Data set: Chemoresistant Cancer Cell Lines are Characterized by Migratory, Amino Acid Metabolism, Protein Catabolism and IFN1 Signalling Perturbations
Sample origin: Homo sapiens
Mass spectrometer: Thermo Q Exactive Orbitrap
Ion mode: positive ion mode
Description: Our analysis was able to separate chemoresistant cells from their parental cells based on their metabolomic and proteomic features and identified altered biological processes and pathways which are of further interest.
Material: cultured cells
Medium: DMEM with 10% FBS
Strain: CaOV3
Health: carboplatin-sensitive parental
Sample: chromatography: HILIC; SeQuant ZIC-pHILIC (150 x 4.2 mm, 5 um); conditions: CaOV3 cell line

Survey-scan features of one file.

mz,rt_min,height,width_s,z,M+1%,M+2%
222.097,11.43,1.9e7,15,1,10,-
237.911,11.43,1.1e7,64,-,-,-
470.370,11.43,9.4e6,68,1,26,-
244.079,11.45,2.4e7,16,1,10,-
322.847,11.53,1.4e7,63,-,-,-
203.139,11.53,7.9e6,24,1,9,-
326.844,11.54,7.9e6,63,-,-,-
234.077,11.63,3.8e7,34,-,-,-
127.050,11.63,1.1e7,13,1,6,-
145.047,11.71,1.0e7,13,1,5,-
148.097,11.72,5.7e7,15,1,7,1
104.071,11.80,2.6e7,15,1,5,-
169.047,11.81,7.6e6,24,1,8,-
267.059,11.86,7.7e6,15,1,12,-
337.087,11.89,2.2e7,21,1,16,2
170.093,11.90,6.8e7,16,1,8,-
130.086,11.93,4.5e7,14,1,6,-
359.069,11.98,1.8e7,21,1,14,3
213.011,11.98,1.5e7,24,-,-,-
191.029,11.99,5.2e7,24,1,7,1
381.051,11.99,1.0e7,18,1,14,-
118.075,12.01,7.2e6,5,-,-,-
330.090,12.05,1.5e7,12,1,15,-
118.086,12.08,2.2e9,17,1,6,-
124.100,12.10,1.0e7,17,-,-,-
162.050,12.12,1.8e7,12,1,7,-
257.074,12.12,1.6e7,14,1,10,-
118.053,12.12,7.1e6,14,-,-,-
118.078,12.13,1.2e7,13,-,-,-
118.080,12.13,1.0e7,7,-,-,-
118.069,12.13,8.4e6,6,-,-,-
119.084,12.13,7.7e6,16,-,-,-
118.095,12.15,1.4e7,17,-,-,-
301.111,12.15,1.3e7,11,1,14,-
118.093,12.16,1.4e7,19,-,-,-
118.072,12.16,9.5e6,15,-,-,-
118.102,12.16,7.2e6,10,-,-,-
202.043,12.18,2.7e7,15,1,5,-
268.014,12.19,8.4e6,14,1,9,-
172.133,12.21,8.8e6,22,1,14,-
116.055,12.37,9.0e6,8,-,-,-
116.062,12.39,1.5e7,18,-,-,-
231.134,12.40,2.1e7,11,1,13,-
219.019,12.40,1.2e7,19,1,9,-
117.068,12.40,9.7e6,19,-,-,-
116.071,12.42,2.4e9,19,1,6,-
122.085,12.42,3.5e7,18,-,-,-
138.053,12.42,9.2e6,15,-,-,-
327.158,12.42,8.3e6,16,-,-,-
200.027,12.45,1.5e7,16,-,-,-
116.084,12.45,1.3e7,12,-,-,-
265.999,12.45,7.4e6,15,-,-,-
116.064,12.49,8.4e6,9,-,-,-
116.105,12.49,6.9e6,11,-,-,-
340.259,12.51,4.1e7,38,2,43,-
402.144,12.51,1.7e7,23,-,-,-
116.057,12.51,7.5e6,5,-,-,-
158.093,12.57,1.7e7,14,-,-,-
160.133,12.61,9.5e7,16,1,9,-
233.915,12.61,5.1e7,37,-,-,-
235.913,12.61,4.4e7,37,-,-,-
322.847,12.61,1.3e7,34,-,-,-
324.846,12.63,1.6e7,35,-,-,-
162.102,12.63,1.0e7,15,-,-,-
162.113,12.66,1.4e9,21,1,8,1
146.118,12.66,2.5e8,18,1,8,-
237.911,12.67,1.0e7,38,-,-,-
162.135,12.72,7.2e6,8,-,-,-
276.144,12.75,2.0e7,12,1,12,-
146.081,12.76,1.0e7,10,-,-,-
165.055,12.78,8.8e7,14,1,7,-
136.076,12.78,6.9e7,13,1,8,-
144.102,12.78,2.1e7,21,1,7,-
119.049,12.78,1.3e7,14,1,9,-
147.044,12.78,1.2e7,14,1,11,-
394.009,12.78,8.7e6,15,1,17,-
182.081,12.79,8.2e8,14,1,10,1
248.027,12.79,3.6e7,15,1,11,-
226.045,12.79,3.1e7,14,1,10,-
123.044,12.79,2.2e7,14,1,8,-
204.063,12.81,1.7e7,15,1,12,-
175.108,12.81,1.5e7,29,1,8,-
332.009,12.81,1.1e7,17,1,13,-
366.116,12.83,1.1e7,16,1,16,-
344.134,12.84,1.3e7,18,-,-,-
394.085,12.86,1.1e7,12,1,21,-
175.058,12.89,3.7e7,17,-,-,-
359.069,12.90,1.5e7,11,1,16,-
166.053,12.90,1.4e7,18,1,8,-
296.993,12.92,8.1e6,15,1,8,-
191.029,12.93,7.3e7,14,1,7,-
337.087,12.93,1.7e7,10,1,14,4
381.051,12.93,1.3e7,10,1,15,-
169.047,12.93,1.1e7,16,-,-,-
403.033,12.95,7.3e6,9,1,18,-
213.011,12.96,5.1e7,15,-,-,-
253.004,12.96,1.8e7,14,1,7,-
358.994,12.96,9.0e6,14,1,12,-
402.958,12.96,7.8e6,14,-,-,-
380.976,12.96,7.7e6,14,1,11,-
318.975,12.98,2.0e7,14,1,7,-
234.077,12.99,4.6e7,24,1,9,5
328.106,13.04,8.6e6,13,1,13,-
350.088,13.04,7.2e6,11,1,12,-
349.118,13.17,7.8e6,23,-,-,-
351.250,13.19,2.0e7,44,-,-,-
351.752,13.25,8.1e6,45,2,34,-
259.093,13.31,8.2e6,15,1,10,-
117.066,13.38,2.0e7,18,1,5,-
188.103,13.40,2.6e7,20,-,-,-
166.053,13.49,5.9e7,16,1,6,4
188.035,13.49,8.9e6,15,-,-,-
247.140,13.55,1.2e7,15,-,-,-
203.053,13.57,2.0e8,19,1,7,1
234.077,13.60,5.3e7,15,1,9,5
304.100,13.63,3.8e7,14,1,12,-
282.118,13.63,3.1e7,15,1,14,3
274.090,13.63,1.3e7,13,1,11,-
252.108,13.63,1.2e7,12,1,11,-
664.116,13.78,1.4e7,20,1,25,-
332.095,13.79,1.8e7,15,1,16,-
280.092,13.81,7.1e8,17,1,9,-
259.114,13.81,1.7e8,16,1,17,-
354.077,13.81,8.2e6,15,1,15,-
258.073,13.81,7.9e6,15,-,-,-
537.196,13.82,1.4e7,9,-,-,-
104.107,13.82,7.7e6,16,-,-,-
302.074,13.84,2.7e7,15,1,12,-
221.018,13.84,7.9e6,18,-,-,-
258.110,13.85,1.9e9,15,-,-,-
282.097,13.85,1.2e7,16,-,-,-
125.000,13.85,7.2e6,16,-,-,-
184.073,13.94,2.1e7,33,-,-,-
205.068,14.00,6.8e7,14,1,7,2
318.130,14.04,2.8e7,15,1,14,2
106.972,14.07,9.9e6,109,-,-,-
353.093,14.11,1.3e7,14,1,14,-
331.111,14.13,6.3e7,12,1,13,2
442.901,14.13,1.1e7,80,-,-,-
309.129,14.14,1.6e8,12,1,12,2
375.075,14.14,7.1e6,14,1,18,-
800.812,14.17,1.6e7,35,1,15,-
274.910,14.19,5.1e7,82,-,-,-
318.900,14.19,4.0e7,82,-,-,-
380.900,14.19,3.2e7,81,1,6,-
464.883,14.19,1.9e7,78,-,-,-
778.830,14.19,1.5e7,33,1,13,-
486.867,14.19,1.4e7,74,-,-,-
610.865,14.20,1.8e7,79,-,-,-
446.846,14.20,1.4e7,35,-,-,-
884.794,14.20,1.3e7,32,-,-,-
946.794,14.20,7.3e6,30,-,-,-
1136.742,14.20,7.1e6,29,-,-,-
340.882,14.22,3.2e7,81,-,-,-
632.847,14.22,1.9e7,76,-,-,-
402.882,14.22,1.9e7,78,-,-,-
380.875,14.22,1.6e7,79,1,6,-
252.928,14.23,1.6e7,83,-,-,-
424.864,14.23,1.1e7,76,-,-,-
968.776,14.23,7.8e6,28,-,-,-
234.918,14.25,8.5e7,85,-,-,-
694.847,14.26,1.8e7,77,1,13,-
716.830,14.26,1.7e7,75,1,12,7
654.829,14.26,8.8e6,74,-,-,-
862.812,14.26,8.0e6,33,-,-,-
296.918,14.28,4.0e7,85,-,-,-
526.884,14.28,3.5e7,81,-,-,-
548.866,14.28,2.1e7,78,-,-,-
570.847,14.28,1.1e7,77,-,-,-
128.954,14.29,3.5e8,106,-,-,-
168.946,14.29,9.0e7,92,-,-,-
358.918,14.29,1.7e7,86,-,-,-
274.935,14.29,1.2e7,84,-,-,-
212.936,14.32,1.4e7,87,-,-,-
132.093,14.32,1.0e7,18,-,-,-
132.060,14.34,1.1e7,9,-,-,-
132.090,14.34,7.9e6,19,-,-,-
132.069,14.35,1.1e7,15,-,-,-
622.964,14.37,9.6e6,17,-,-,-
133.074,14.38,1.9e7,18,-,-,-
132.077,14.40,1.8e9,19,1,4,-
176.041,14.40,1.1e7,12,-,-,-
263.146,14.41,1.6e7,9,1,8,-
292.876,14.41,1.5e7,27,-,-,-
701.493,14.41,1.1e7,173,-,-,-
154.059,14.43,7.4e7,12,1,5,-
136.048,14.43,2.1e7,13,1,5,-
332.869,14.44,7.7e6,21,-,-,-
500.860,14.44,7.4e6,21,-,-,-
132.057,14.47,9.3e6,9,-,-,-
309.017,14.47,8.8e6,21,1,10,-
225.035,14.49,9.2e6,23,-,-,-
596.941,14.49,7.0e6,16,-,-,-
226.905,14.50,1.9e7,37,-,-,-
212.053,14.54,7.5e6,11,-,-,-
129.066,14.55,1.0e8,12,1,5,-
90.055,14.55,9.5e6,5,-,-,-
383.116,14.57,1.0e7,25,-,-,-
178.059,14.58,2.8e7,21,1,7,-
186.912,14.58,1.3e7,56,-,-,-
